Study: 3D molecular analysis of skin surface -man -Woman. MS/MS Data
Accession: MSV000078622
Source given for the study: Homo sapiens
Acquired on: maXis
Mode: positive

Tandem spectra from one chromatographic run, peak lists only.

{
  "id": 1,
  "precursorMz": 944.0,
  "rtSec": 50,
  "ms2": {"335.2": 25.6, "416.4": 17.3, "546.7": 14.3, "561.9": 19.6, "598.7": 22.0, "622.1": 3.6, "812.4": 19.6, "841.0": 16.1, "944.0": 100.0}
}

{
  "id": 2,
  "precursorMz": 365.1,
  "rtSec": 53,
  "ms2": {"129.6": 9.0, "167.9": 6.8, "177.4": 10.2, "189.6": 5.3, "190.2": 7.1, "197.0": 10.2, "233.9": 14.6, "271.3": 10.8, "275.6": 12.7, "305.9": 16.1, "326.2": 9.0, "330.0": 13.0, "340.2": 12.4, "349.0": 12.4, "365.1": 100.0, "365.2": 2.8, "365.2": 5.0}
}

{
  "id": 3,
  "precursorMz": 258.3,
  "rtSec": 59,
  "ms2": {"82.0": 69.4, "108.2": 27.4, "162.2": 71.0, "162.3": 11.3, "173.1": 37.1, "195.1": 100.0, "197.0": 43.6, "219.9": 77.4, "234.9": 82.3, "239.2": 58.1, "241.1": 45.2, "243.1": 40.3, "258.2": 93.6, "258.2": 62.9, "258.6": 50.0}
}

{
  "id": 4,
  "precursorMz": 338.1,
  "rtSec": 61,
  "ms2": {"76.4": 22.7, "201.6": 17.2, "216.9": 23.3, "217.4": 25.8, "225.2": 36.8, "316.2": 30.7, "317.0": 26.4, "338.1": 100.0}
}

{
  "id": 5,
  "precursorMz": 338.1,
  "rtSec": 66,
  "ms2": {"76.9": 66.0, "92.6": 70.0, "133.7": 84.0, "163.5": 82.0, "165.2": 82.0, "167.3": 28.0, "213.2": 64.0, "236.4": 58.0, "277.5": 72.0, "289.8": 44.0, "293.2": 76.0, "313.2": 54.0, "323.2": 64.0, "328.1": 62.0, "332.6": 50.0, "338.1": 100.0}
}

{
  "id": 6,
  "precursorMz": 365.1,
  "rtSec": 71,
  "ms2": {"85.0": 12.3, "100.3": 13.9, "133.1": 17.8, "143.0": 12.9, "193.0": 10.4, "216.1": 13.9, "275.1": 16.8, "290.7": 12.3, "305.6": 12.3, "309.2": 13.9, "310.6": 12.0, "321.1": 9.4, "339.4": 12.0, "363.3": 11.7, "364.9": 15.2, "365.0": 10.0, "365.1": 100.0, "365.3": 13.3}
}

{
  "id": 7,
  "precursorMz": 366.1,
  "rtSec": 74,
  "ms2": {"180.6": 74.5, "182.9": 60.0, "223.1": 47.3, "243.1": 49.1, "243.2": 65.4, "271.1": 36.3, "281.1": 29.1, "306.3": 41.8, "317.0": 65.4, "321.3": 58.2, "351.1": 69.1, "363.8": 69.1, "364.2": 25.4, "366.0": 14.5, "366.1": 100.0, "366.2": 29.1, "366.4": 49.1}
}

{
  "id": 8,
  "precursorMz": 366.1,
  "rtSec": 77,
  "ms2": {"141.0": 63.6, "254.9": 78.2, "262.8": 65.4, "274.3": 100.0, "276.2": 83.6, "280.1": 72.7, "283.1": 67.2, "303.1": 76.3, "321.2": 72.7, "328.8": 90.9, "332.9": 100.0, "341.2": 80.0, "346.5": 65.4, "355.8": 72.7, "362.2": 58.2, "363.1": 58.2, "366.1": 60.0, "366.1": 78.2}
}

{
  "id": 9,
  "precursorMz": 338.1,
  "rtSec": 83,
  "ms2": {"83.6": 35.8, "139.1": 28.3, "160.7": 33.0, "177.1": 41.5, "258.9": 28.3, "263.9": 51.9, "266.4": 34.9, "280.2": 29.3, "290.9": 30.2, "292.1": 34.0, "294.9": 22.6, "296.9": 43.4, "298.1": 13.2, "338.1": 100.0}
}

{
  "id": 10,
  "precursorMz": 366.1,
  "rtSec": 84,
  "ms2": {"109.0": 74.0, "125.1": 76.0, "134.4": 66.0, "235.0": 22.0, "235.1": 72.0, "285.3": 48.0, "291.2": 38.0, "301.2": 64.0, "316.3": 90.0, "323.1": 60.0, "359.3": 76.0, "362.5": 40.0, "363.3": 60.0, "364.1": 48.0, "365.9": 100.0, "366.1": 82.0}
}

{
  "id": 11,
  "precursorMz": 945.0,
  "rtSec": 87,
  "ms2": {"428.5": 69.7, "433.0": 57.9, "506.0": 55.3, "726.6": 56.6, "831.7": 34.2, "886.2": 18.4, "917.3": 38.2, "922.0": 43.4, "923.6": 43.4, "930.0": 27.6, "932.8": 23.7, "935.3": 26.3, "942.0": 28.9, "945.0": 100.0, "945.0": 48.7}
}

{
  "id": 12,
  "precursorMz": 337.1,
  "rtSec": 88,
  "ms2": {"178.5": 11.6, "201.2": 17.3, "217.5": 13.8, "244.8": 22.7, "247.1": 19.1, "293.9": 10.2, "294.0": 10.7, "311.3": 21.3, "321.3": 12.9, "332.2": 20.0, "335.2": 12.0, "337.1": 100.0}
}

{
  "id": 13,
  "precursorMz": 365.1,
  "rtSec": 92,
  "ms2": {"119.6": 16.2, "163.1": 8.9, "185.0": 12.2, "202.5": 13.2, "226.5": 13.6, "239.3": 10.3, "243.1": 9.9, "273.1": 13.2, "280.9": 9.9, "291.0": 14.2, "305.2": 12.6, "307.1": 12.2, "321.1": 9.6, "323.2": 12.2, "343.4": 14.9, "352.4": 8.6, "365.1": 100.0, "365.3": 9.6}
}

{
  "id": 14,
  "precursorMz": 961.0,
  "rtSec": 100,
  "ms2": {"299.1": 93.7, "385.2": 85.1, "401.1": 83.0, "502.6": 10.6, "554.7": 25.5, "652.4": 68.1, "706.7": 100.0, "710.5": 53.2, "782.2": 59.6, "800.9": 76.6, "849.6": 59.6}
}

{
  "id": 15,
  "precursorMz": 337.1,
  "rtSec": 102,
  "ms2": {"108.2": 12.6, "154.1": 6.7, "157.8": 13.0, "161.0": 12.6, "179.9": 16.3, "211.2": 13.3, "224.8": 10.7, "229.0": 18.9, "245.4": 17.8, "259.9": 20.7, "263.0": 20.0, "306.9": 19.3, "334.5": 7.4, "335.2": 11.1, "337.0": 13.0, "337.0": 6.3, "337.1": 100.0}
}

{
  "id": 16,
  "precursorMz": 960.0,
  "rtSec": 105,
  "ms2": {"365.1": 23.4, "601.9": 18.2, "628.1": 14.3, "657.0": 21.4, "750.6": 18.2, "795.4": 14.3, "796.0": 22.1, "807.5": 31.8, "819.7": 19.5, "830.2": 23.4, "861.4": 17.5, "898.7": 27.3, "957.1": 29.2, "958.0": 25.3, "959.7": 6.5, "960.0": 100.0, "960.1": 13.6, "960.2": 9.1}
}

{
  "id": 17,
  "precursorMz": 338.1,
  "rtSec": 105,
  "ms2": {"109.1": 78.0, "115.8": 78.0, "195.3": 20.0, "213.5": 80.0, "255.9": 90.0, "285.2": 68.0, "295.2": 74.0, "313.2": 52.0, "321.2": 48.0, "329.2": 86.0, "333.6": 80.0, "338.1": 100.0}
}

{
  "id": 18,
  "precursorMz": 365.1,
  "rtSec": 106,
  "ms2": {"106.6": 15.8, "181.1": 15.4, "217.0": 14.2, "243.3": 17.5, "251.2": 19.6, "269.6": 8.8, "289.5": 20.4, "305.3": 17.9, "305.5": 15.4, "306.0": 5.0, "317.1": 4.2, "329.2": 15.4, "339.9": 18.3, "363.1": 9.2, "363.3": 14.2, "364.8": 15.8, "365.1": 100.0, "365.2": 19.2}
}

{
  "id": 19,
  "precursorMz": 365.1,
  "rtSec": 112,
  "ms2": {"119.1": 11.9, "130.8": 14.9, "243.1": 23.0, "301.1": 14.5, "305.9": 19.6, "317.2": 18.7, "319.2": 14.0, "346.3": 20.4, "346.4": 4.3, "359.1": 10.2, "363.2": 22.6, "365.1": 100.0}
}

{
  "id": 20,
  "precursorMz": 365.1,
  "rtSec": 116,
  "ms2": {"131.5": 20.2, "138.3": 26.8, "214.2": 13.1, "215.1": 14.6, "228.0": 16.9, "234.0": 14.6, "239.2": 22.5, "247.0": 17.8, "273.3": 20.7, "276.0": 25.3, "302.0": 17.8, "326.9": 17.4, "341.2": 21.1, "349.1": 14.1, "359.0": 13.6, "363.2": 15.0, "365.1": 100.0, "365.2": 18.3}
}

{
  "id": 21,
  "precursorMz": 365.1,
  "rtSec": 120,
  "ms2": {"121.3": 22.1, "179.1": 15.0, "188.4": 15.8, "245.1": 18.6, "273.0": 12.6, "321.2": 14.6, "324.1": 16.2, "342.3": 17.0, "345.3": 14.2, "347.2": 16.2, "348.9": 5.9, "350.2": 15.8, "350.2": 14.6, "363.2": 9.1, "363.3": 10.7, "365.1": 100.0}
}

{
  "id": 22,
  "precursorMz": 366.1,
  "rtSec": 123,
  "ms2": {"227.2": 61.6, "232.9": 51.9, "283.3": 36.5, "284.8": 21.2, "305.0": 76.9, "308.9": 75.0, "327.3": 19.2, "341.1": 51.9, "366.1": 100.0}
}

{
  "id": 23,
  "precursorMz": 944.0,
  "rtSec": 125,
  "ms2": {"132.5": 11.9, "264.1": 19.4, "453.9": 26.2, "513.3": 11.2, "664.4": 15.6, "679.4": 16.2, "687.1": 25.0, "751.4": 26.9, "769.8": 22.5, "781.8": 25.6, "796.4": 16.2, "804.4": 28.1, "828.4": 16.9, "847.8": 35.0, "884.0": 11.2, "893.5": 23.1, "922.5": 13.1, "944.0": 100.0}
}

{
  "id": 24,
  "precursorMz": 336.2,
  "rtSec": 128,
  "ms2": {"140.0": 49.2, "160.5": 52.4, "169.0": 49.2, "184.7": 55.6, "197.8": 57.1, "198.5": 68.2, "201.5": 100.0, "208.7": 38.1, "219.5": 69.8, "240.1": 28.6, "293.9": 33.3, "295.2": 46.0, "313.2": 30.2, "314.9": 41.3, "316.4": 9.5, "331.7": 22.2, "334.2": 81.0}
}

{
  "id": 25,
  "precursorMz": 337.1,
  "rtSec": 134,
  "ms2": {"102.2": 25.4, "117.3": 20.1, "121.6": 9.8, "160.0": 7.1, "203.0": 13.8, "214.9": 16.1, "221.9": 18.3, "245.0": 13.4, "269.0": 13.8, "273.0": 16.5, "277.5": 22.3, "312.0": 17.4, "323.7": 18.3, "335.2": 13.0, "337.0": 14.3, "337.1": 100.0, "337.3": 8.0, "337.5": 17.4}
}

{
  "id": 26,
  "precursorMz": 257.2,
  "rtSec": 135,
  "ms2": {"195.9": 11.7, "199.1": 32.8, "205.7": 17.2, "208.7": 10.2, "211.0": 28.9, "213.9": 39.1, "215.0": 28.1, "232.0": 37.5, "236.9": 34.4, "237.2": 8.6, "239.3": 17.2, "241.0": 21.9, "241.9": 31.2, "255.1": 37.5, "255.2": 41.4, "257.2": 25.8, "257.2": 100.0}
}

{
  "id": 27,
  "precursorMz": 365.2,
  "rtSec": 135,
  "ms2": {"167.9": 3.8, "180.6": 10.0, "204.1": 13.6, "207.1": 10.3, "218.0": 13.0, "275.1": 16.8, "309.2": 8.3, "325.0": 13.3, "336.2": 10.3, "341.2": 9.7, "359.2": 11.2, "365.1": 100.0}
}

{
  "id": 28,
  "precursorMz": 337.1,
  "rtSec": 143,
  "ms2": {"129.9": 18.3, "153.0": 21.7, "171.1": 22.3, "176.9": 25.7, "218.0": 21.7, "224.9": 36.0, "243.0": 17.7, "243.9": 27.4, "247.9": 24.0, "250.1": 29.7, "259.1": 28.0, "261.7": 18.9, "295.1": 20.6, "301.2": 25.1, "325.3": 26.9, "331.2": 26.9, "337.1": 100.0, "337.2": 29.2}
}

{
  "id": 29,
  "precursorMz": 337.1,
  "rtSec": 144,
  "ms2": {"100.6": 7.6, "196.9": 13.2, "200.0": 6.1, "203.1": 20.8, "243.1": 11.8, "277.1": 17.5, "278.2": 14.1, "285.1": 18.4, "285.3": 12.3, "295.2": 15.6, "299.3": 16.0, "320.1": 30.2, "325.2": 15.6, "335.2": 14.6, "335.3": 18.4, "337.1": 100.0, "337.2": 15.6}
}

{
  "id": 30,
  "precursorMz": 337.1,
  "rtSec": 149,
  "ms2": {"152.0": 17.7, "152.8": 15.2, "164.8": 9.1, "193.7": 15.9, "205.7": 12.7, "237.6": 6.5, "244.8": 17.0, "253.1": 16.7, "265.9": 16.7, "273.7": 5.4, "321.1": 11.2, "333.9": 8.0, "335.2": 10.5, "336.9": 13.8, "337.1": 100.0, "337.2": 17.7, "337.3": 3.6, "337.3": 12.3}
}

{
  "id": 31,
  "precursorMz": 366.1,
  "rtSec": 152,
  "ms2": {"97.9": 36.6, "148.5": 60.0, "181.8": 66.6, "215.8": 48.3, "245.1": 56.6, "310.9": 23.3, "313.2": 95.0, "317.2": 71.6, "319.3": 56.6, "323.2": 35.0, "329.1": 53.3, "331.6": 61.6, "332.3": 26.6, "334.9": 63.3, "337.6": 100.0, "341.2": 60.0, "366.1": 78.3, "366.3": 38.3}
}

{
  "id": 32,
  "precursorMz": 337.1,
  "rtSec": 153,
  "ms2": {"227.2": 10.0, "299.0": 12.0, "303.3": 13.7, "328.9": 3.4, "330.9": 4.5, "331.1": 16.5, "331.9": 10.3, "333.5": 6.2, "334.8": 10.0, "335.2": 8.9, "337.1": 100.0, "337.5": 4.5}
}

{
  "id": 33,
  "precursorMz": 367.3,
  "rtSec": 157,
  "ms2": {"76.8": 7.0, "105.0": 17.2, "124.6": 16.3, "214.9": 6.5, "231.0": 20.0, "244.5": 13.5, "336.0": 21.4, "346.9": 13.0, "365.1": 100.0, "365.2": 13.5, "365.3": 11.2, "367.1": 17.7, "367.2": 10.7}
}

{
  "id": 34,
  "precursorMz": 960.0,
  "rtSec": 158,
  "ms2": {"135.0": 19.8, "343.5": 38.4, "427.1": 25.0, "468.8": 21.5, "532.8": 23.3, "550.6": 23.8, "552.1": 22.1, "587.1": 19.2, "605.8": 22.1, "654.6": 26.7, "705.9": 14.5, "713.3": 18.0, "727.1": 18.6, "742.1": 18.6, "785.7": 19.8, "922.0": 19.2, "959.9": 25.6, "960.0": 100.0}
}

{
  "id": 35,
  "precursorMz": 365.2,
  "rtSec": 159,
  "ms2": {"118.5": 10.7, "142.0": 10.3, "241.2": 11.5, "243.1": 14.9, "257.9": 15.6, "261.6": 20.2, "311.1": 15.3, "323.2": 8.0, "331.2": 18.7, "345.5": 12.2, "353.0": 14.5, "363.2": 13.0, "365.0": 16.0, "365.1": 100.0}
}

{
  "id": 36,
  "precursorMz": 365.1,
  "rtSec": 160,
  "ms2": {"98.0": 12.9, "106.0": 11.1, "150.1": 12.3, "150.3": 8.4, "231.1": 12.9, "243.7": 13.2, "244.5": 8.1, "257.0": 13.5, "283.1": 12.9, "286.3": 11.1, "304.0": 18.3, "307.2": 9.3, "309.3": 13.5, "347.9": 9.9, "360.9": 8.7, "361.3": 9.6, "362.1": 13.2, "365.1": 100.0}
}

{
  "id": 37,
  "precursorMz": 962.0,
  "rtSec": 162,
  "ms2": {"543.8": 14.2, "674.8": 18.3, "734.9": 26.0, "752.3": 21.0, "768.0": 19.2, "768.5": 14.6, "773.1": 15.5, "774.3": 15.5, "781.5": 17.8, "799.2": 14.6, "832.8": 24.7, "875.2": 25.1, "887.8": 14.2, "888.0": 20.1, "943.1": 11.4, "960.0": 100.0, "960.1": 13.7, "962.0": 13.2}
}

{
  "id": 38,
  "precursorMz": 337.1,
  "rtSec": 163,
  "ms2": {"75.8": 8.0, "91.8": 9.0, "128.0": 9.2, "135.1": 8.8, "163.2": 11.4, "177.0": 10.0, "200.0": 8.0, "219.1": 7.8, "219.9": 9.4, "220.0": 7.2, "235.0": 8.8, "294.9": 7.6, "295.0": 11.8, "310.2": 7.2, "314.6": 9.8, "335.1": 8.8, "337.1": 100.0, "337.3": 7.8}
}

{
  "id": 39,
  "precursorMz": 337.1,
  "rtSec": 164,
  "ms2": {"133.9": 9.3, "223.3": 9.7, "285.3": 10.7, "295.2": 4.7, "302.3": 15.3, "321.2": 14.0, "337.1": 100.0}
}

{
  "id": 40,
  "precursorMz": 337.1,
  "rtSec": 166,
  "ms2": {"77.2": 8.3, "78.2": 9.3, "105.4": 20.0, "115.0": 6.8, "176.7": 7.8, "183.4": 24.4, "184.9": 8.3, "253.1": 22.9, "257.2": 19.0, "263.9": 9.3, "311.1": 18.1, "318.9": 21.0, "324.4": 16.1, "337.1": 100.0}
}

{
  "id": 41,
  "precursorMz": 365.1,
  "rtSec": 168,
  "ms2": {"132.0": 11.7, "149.9": 12.8, "170.9": 11.9, "197.0": 15.0, "202.4": 10.0, "212.2": 15.3, "212.9": 12.2, "243.1": 11.7, "249.1": 9.7, "252.0": 13.3, "253.2": 10.0, "309.6": 16.4, "319.1": 9.4, "321.2": 10.0, "331.2": 11.7, "341.0": 10.3, "350.4": 9.7, "365.1": 100.0}
}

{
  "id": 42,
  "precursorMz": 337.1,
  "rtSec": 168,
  "ms2": {"93.0": 19.3, "110.8": 11.8, "152.5": 23.6, "163.0": 23.0, "198.9": 21.1, "224.1": 27.3, "231.1": 24.8, "241.4": 25.5, "259.5": 9.9, "335.2": 16.1, "337.1": 100.0, "337.2": 9.9}
}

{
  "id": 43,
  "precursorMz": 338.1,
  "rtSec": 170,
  "ms2": {"76.3": 23.5, "109.1": 38.6, "110.0": 17.0, "121.7": 16.3, "141.2": 11.8, "153.6": 32.0, "192.7": 17.6, "199.3": 26.2, "206.6": 9.8, "312.0": 17.0, "320.2": 22.9, "336.2": 30.7, "338.1": 100.0}
}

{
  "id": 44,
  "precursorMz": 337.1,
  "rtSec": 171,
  "ms2": {"97.1": 11.3, "169.1": 10.6, "181.6": 9.9, "189.0": 11.8, "203.0": 11.6, "208.0": 12.3, "218.1": 9.9, "226.1": 14.9, "235.0": 11.8, "245.1": 11.6, "263.9": 12.0, "277.9": 11.6, "280.1": 11.3, "293.2": 9.7, "298.3": 11.6, "328.2": 10.9, "335.1": 9.9, "337.1": 100.0}
}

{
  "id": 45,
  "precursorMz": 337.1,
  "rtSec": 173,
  "ms2": {"92.5": 9.7, "105.0": 9.5, "107.1": 7.1, "133.4": 8.0, "149.0": 7.4, "154.8": 6.7, "182.0": 8.2, "265.0": 6.3, "291.1": 7.1, "298.0": 8.4, "309.3": 8.6, "316.0": 6.9, "316.9": 6.5, "331.6": 8.2, "337.0": 8.8, "337.1": 100.0, "337.2": 8.4, "337.2": 8.0}
}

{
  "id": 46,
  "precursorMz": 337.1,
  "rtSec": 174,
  "ms2": {"152.8": 12.3, "171.5": 14.0, "220.6": 12.7, "246.3": 12.3, "275.3": 15.3, "280.9": 15.7, "293.2": 13.6, "298.1": 16.5, "300.9": 21.6, "306.4": 11.0, "307.9": 7.6, "311.4": 5.9, "312.1": 18.2, "319.3": 16.5, "335.2": 18.6, "335.2": 16.5, "337.1": 16.9, "337.1": 100.0}
}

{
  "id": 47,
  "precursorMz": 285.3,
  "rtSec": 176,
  "ms2": {"111.1": 25.1, "160.0": 11.1, "194.2": 22.8, "199.2": 15.8, "202.9": 23.4, "224.9": 22.2, "225.2": 25.7, "230.9": 14.6, "237.2": 22.8, "245.0": 18.1, "245.9": 29.2, "249.3": 18.1, "252.3": 21.1, "268.0": 17.5, "285.3": 100.0}
}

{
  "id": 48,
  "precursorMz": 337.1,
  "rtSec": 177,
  "ms2": {"129.9": 12.9, "157.1": 12.9, "181.1": 11.7, "183.0": 14.8, "190.9": 17.2, "195.0": 15.6, "206.9": 15.6, "234.1": 17.2, "284.8": 16.4, "293.6": 18.8, "303.2": 20.3, "307.4": 23.8, "335.1": 9.0, "336.8": 8.6, "337.0": 16.8, "337.1": 100.0, "337.2": 9.4, "337.2": 9.8}
}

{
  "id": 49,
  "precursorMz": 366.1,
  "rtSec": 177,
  "ms2": {"109.1": 63.0, "219.9": 68.5, "227.2": 58.9, "247.5": 65.8, "252.2": 47.9, "277.8": 27.4, "278.5": 23.3, "299.1": 90.4, "299.9": 37.0, "302.1": 42.5, "318.5": 78.1, "323.2": 49.3, "331.2": 30.1, "341.2": 53.4, "354.1": 50.7, "357.2": 38.3, "366.0": 30.1, "366.1": 100.0}
}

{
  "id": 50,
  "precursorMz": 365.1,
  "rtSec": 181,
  "ms2": {"117.1": 11.9, "151.4": 9.2, "191.7": 9.7, "193.1": 9.9, "195.4": 10.4, "201.6": 9.2, "208.9": 10.9, "213.0": 10.2, "213.4": 15.8, "226.5": 8.5, "226.9": 8.5, "233.1": 10.9, "297.0": 15.8, "321.2": 10.4, "326.1": 9.2, "330.8": 8.5, "364.9": 9.9, "365.1": 100.0}
}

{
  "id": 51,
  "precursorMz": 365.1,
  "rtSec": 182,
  "ms2": {"126.5": 5.0, "163.6": 7.1, "165.0": 5.2, "166.8": 6.4, "178.2": 7.1, "189.0": 6.7, "189.0": 6.5, "233.1": 10.8, "243.1": 10.6, "253.1": 8.7, "263.0": 6.9, "272.5": 6.0, "275.1": 6.4, "292.5": 6.2, "301.9": 10.6, "308.2": 5.6, "310.4": 6.2, "365.1": 100.0}
}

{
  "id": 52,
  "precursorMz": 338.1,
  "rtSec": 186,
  "ms2": {"187.9": 38.4, "211.0": 48.5, "218.0": 33.3, "230.9": 34.3, "239.2": 56.6, "253.6": 21.2, "267.3": 39.4, "277.1": 37.4, "290.9": 34.3, "317.2": 35.4, "331.0": 41.4, "335.9": 27.3, "337.9": 15.2, "338.1": 100.0, "338.2": 18.2, "338.3": 22.2}
}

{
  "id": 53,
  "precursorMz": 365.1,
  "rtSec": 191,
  "ms2": {"87.9": 12.1, "95.5": 7.3, "105.5": 8.2, "155.1": 10.3, "204.6": 4.8, "235.9": 11.2, "298.4": 11.5, "306.0": 13.6, "323.2": 15.1, "340.1": 8.5, "343.2": 12.1, "362.2": 5.2, "363.2": 7.0, "365.1": 13.3, "365.1": 100.0}
}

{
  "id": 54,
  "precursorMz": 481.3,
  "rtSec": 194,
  "ms2": {"139.0": 38.8, "210.1": 34.1, "214.9": 28.7, "231.1": 29.5, "262.0": 37.2, "267.1": 24.0, "268.9": 25.6, "288.7": 7.0, "292.6": 21.7, "325.5": 34.9, "326.9": 37.2, "408.2": 24.8, "411.6": 23.3, "412.9": 37.2, "416.3": 20.2, "449.3": 41.9, "457.9": 20.2, "481.3": 100.0}
}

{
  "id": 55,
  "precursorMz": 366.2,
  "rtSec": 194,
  "ms2": {"89.5": 47.5, "122.7": 62.7, "162.8": 93.3, "180.6": 49.2, "188.8": 78.0, "211.0": 64.4, "219.1": 44.1, "243.1": 50.8, "243.9": 78.0, "255.1": 61.0, "282.0": 8.5, "325.1": 50.8, "337.5": 28.8, "341.1": 47.5, "345.2": 88.2, "349.2": 33.9, "366.1": 100.0}
}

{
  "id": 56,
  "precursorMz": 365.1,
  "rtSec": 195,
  "ms2": {"161.1": 8.2, "203.1": 9.7, "208.2": 10.3, "214.9": 11.2, "240.8": 10.6, "243.1": 8.2, "247.0": 12.4, "289.5": 12.1, "294.0": 9.4, "294.8": 12.1, "316.2": 13.5, "319.3": 10.6, "320.9": 9.4, "344.0": 11.2, "344.0": 11.5, "353.8": 13.8, "363.2": 8.8, "365.1": 100.0}
}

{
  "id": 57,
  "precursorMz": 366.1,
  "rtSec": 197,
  "ms2": {"115.0": 75.0, "169.9": 83.3, "222.8": 33.3, "267.2": 93.8, "282.9": 54.2, "313.7": 93.8, "320.8": 100.0, "363.8": 35.4, "366.1": 89.6}
}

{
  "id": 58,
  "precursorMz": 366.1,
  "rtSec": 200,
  "ms2": {"117.1": 57.1, "193.5": 60.0, "241.0": 58.6, "248.0": 28.6, "295.1": 27.1, "302.3": 17.1, "304.9": 41.4, "305.1": 48.6, "317.2": 44.3, "323.1": 48.6, "327.1": 50.0, "334.0": 67.1, "366.1": 100.0, "366.3": 11.4, "366.5": 21.4}
}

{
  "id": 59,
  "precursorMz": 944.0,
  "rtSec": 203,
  "ms2": {"197.7": 11.0, "394.8": 11.0, "491.1": 19.8, "540.8": 11.8, "572.4": 15.6, "574.5": 25.1, "682.8": 6.1, "734.0": 8.7, "767.0": 8.0, "823.2": 8.7, "829.8": 10.6, "843.4": 17.1, "865.8": 10.3, "879.1": 11.0, "943.9": 16.7, "944.0": 100.0, "944.1": 7.6, "944.3": 14.8}
}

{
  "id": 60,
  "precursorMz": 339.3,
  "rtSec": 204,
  "ms2": {"88.7": 37.0, "132.3": 24.7, "134.2": 11.7, "146.0": 13.6, "163.1": 54.9, "192.8": 25.9, "210.4": 33.9, "280.9": 22.8, "286.0": 19.7, "295.2": 21.0, "316.7": 28.4, "334.3": 22.2, "334.5": 30.3, "337.1": 100.0, "337.2": 27.2, "339.1": 23.5, "339.2": 23.5, "339.3": 16.7}
}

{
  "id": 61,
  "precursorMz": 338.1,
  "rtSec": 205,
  "ms2": {"126.2": 67.1, "155.3": 65.7, "273.8": 61.4, "274.8": 15.7, "278.6": 50.0, "295.2": 45.7, "338.1": 100.0, "338.2": 28.6}
}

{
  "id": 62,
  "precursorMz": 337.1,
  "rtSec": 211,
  "ms2": {"160.1": 9.2, "171.7": 15.0, "206.1": 10.0, "216.4": 8.4, "247.0": 13.7, "254.3": 11.3, "256.0": 12.6, "258.9": 8.2, "289.1": 12.6, "290.4": 7.1, "295.1": 8.2, "301.6": 6.1, "304.1": 13.7, "322.2": 8.7, "335.2": 8.9, "336.9": 2.1, "337.1": 100.0, "337.4": 6.1}
}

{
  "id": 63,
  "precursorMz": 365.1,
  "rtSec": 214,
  "ms2": {"88.7": 8.9, "137.1": 9.5, "184.1": 10.6, "189.6": 9.1, "229.1": 6.9, "244.9": 13.3, "262.1": 7.3, "280.5": 10.2, "287.4": 8.9, "291.1": 7.1, "295.9": 7.1, "305.2": 8.9, "307.0": 8.0, "339.2": 9.5, "362.7": 10.0, "363.2": 7.5, "365.1": 100.0, "365.2": 6.0}
}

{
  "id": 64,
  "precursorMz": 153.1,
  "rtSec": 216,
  "ms2": {"80.7": 7.5, "92.4": 22.4, "93.0": 23.4, "107.0": 25.2, "109.1": 22.0, "111.1": 14.0, "112.0": 20.6, "112.0": 14.5, "118.8": 7.0, "118.9": 15.0, "121.0": 19.2, "129.6": 7.9, "131.0": 16.8, "139.6": 23.4, "153.1": 100.0}
}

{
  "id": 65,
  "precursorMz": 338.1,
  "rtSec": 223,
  "ms2": {"103.4": 28.0, "132.0": 27.1, "171.6": 40.2, "173.0": 28.0, "202.1": 40.2, "290.4": 43.9, "295.0": 46.8, "303.6": 44.9, "306.3": 38.3, "311.5": 29.0, "321.1": 43.9, "321.8": 35.5, "331.2": 26.2, "334.7": 9.3, "336.6": 9.3, "338.1": 100.0}
}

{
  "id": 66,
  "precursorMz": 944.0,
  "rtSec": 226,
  "ms2": {"122.1": 7.6, "149.0": 19.4, "337.1": 25.7, "408.9": 18.8, "484.7": 22.9, "531.1": 16.0, "548.2": 22.2, "598.8": 18.8, "601.9": 25.0, "602.8": 13.9, "606.8": 13.9, "634.1": 20.1, "747.5": 28.5, "773.3": 16.7, "821.7": 25.0, "831.3": 22.2, "866.9": 11.1, "944.0": 100.0}
}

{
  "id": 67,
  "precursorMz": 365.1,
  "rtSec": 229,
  "ms2": {"109.7": 12.1, "160.3": 13.3, "167.1": 14.7, "175.6": 11.2, "233.3": 13.0, "247.1": 11.2, "252.2": 10.1, "296.5": 12.1, "305.1": 12.4, "305.3": 13.5, "323.2": 10.9, "324.0": 10.4, "353.7": 11.2, "363.3": 12.1, "364.9": 17.9, "364.9": 11.8, "365.1": 12.1, "365.1": 100.0}
}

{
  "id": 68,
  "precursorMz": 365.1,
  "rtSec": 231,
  "ms2": {"94.0": 7.3, "138.5": 8.5, "162.2": 6.7, "193.3": 8.5, "199.0": 8.1, "208.9": 7.5, "242.0": 9.1, "261.9": 8.9, "263.1": 9.3, "303.7": 12.1, "309.6": 8.3, "338.8": 6.1, "341.2": 9.9, "344.3": 8.5, "350.1": 7.1, "365.1": 7.5, "365.1": 100.0, "365.2": 9.7}
}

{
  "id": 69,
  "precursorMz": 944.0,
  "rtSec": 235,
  "ms2": {"108.0": 23.3, "472.0": 16.3, "509.1": 21.3, "545.8": 10.9, "580.9": 12.4, "621.8": 14.9, "636.5": 16.8, "644.2": 9.9, "649.8": 14.4, "741.7": 19.8, "748.7": 17.8, "785.1": 15.3, "786.9": 12.9, "838.8": 4.5, "926.0": 8.9, "940.3": 5.9, "944.0": 100.0, "944.1": 5.9}
}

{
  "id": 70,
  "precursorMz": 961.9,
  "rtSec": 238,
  "ms2": {"177.1": 54.1, "350.9": 7.2, "536.1": 26.1, "562.9": 41.4, "600.0": 38.7, "762.0": 36.0, "806.0": 22.5, "817.5": 27.0, "818.0": 10.8, "830.7": 31.5, "841.4": 29.7, "856.1": 24.3, "872.0": 22.5, "872.2": 9.0, "909.6": 27.9, "915.9": 23.4, "960.0": 100.0, "962.0": 32.4}
}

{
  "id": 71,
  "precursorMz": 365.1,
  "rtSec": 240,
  "ms2": {"80.9": 12.3, "88.4": 9.9, "106.2": 7.4, "159.1": 7.4, "199.0": 8.2, "256.9": 8.9, "279.1": 8.5, "281.0": 7.2, "285.9": 6.8, "305.1": 7.2, "305.2": 8.0, "309.1": 10.8, "320.0": 7.4, "325.0": 8.5, "344.2": 7.0, "349.2": 6.6, "365.1": 100.0, "365.2": 8.9}
}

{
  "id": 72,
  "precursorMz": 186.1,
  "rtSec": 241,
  "ms2": {"99.1": 56.1, "126.0": 42.8, "127.1": 34.1, "127.8": 24.2, "130.0": 59.3, "142.0": 51.7, "145.1": 52.7, "147.1": 51.7, "163.1": 16.5, "163.1": 100.0, "164.1": 24.2, "186.1": 34.1}
}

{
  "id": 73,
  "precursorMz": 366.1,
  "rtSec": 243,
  "ms2": {"102.8": 36.0, "182.4": 7.9, "281.2": 41.6, "295.0": 19.1, "322.9": 36.0, "323.2": 29.2, "341.2": 38.2, "366.1": 100.0, "366.4": 33.7}
}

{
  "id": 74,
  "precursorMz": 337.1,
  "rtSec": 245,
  "ms2": {"86.0": 6.6, "133.0": 9.8, "140.1": 4.7, "147.1": 14.9, "227.1": 10.8, "245.7": 13.0, "278.2": 8.2, "303.3": 11.1, "335.2": 17.4, "337.1": 8.5, "337.1": 100.0, "337.2": 19.3, "337.2": 13.9, "337.3": 4.7, "337.5": 2.2}
}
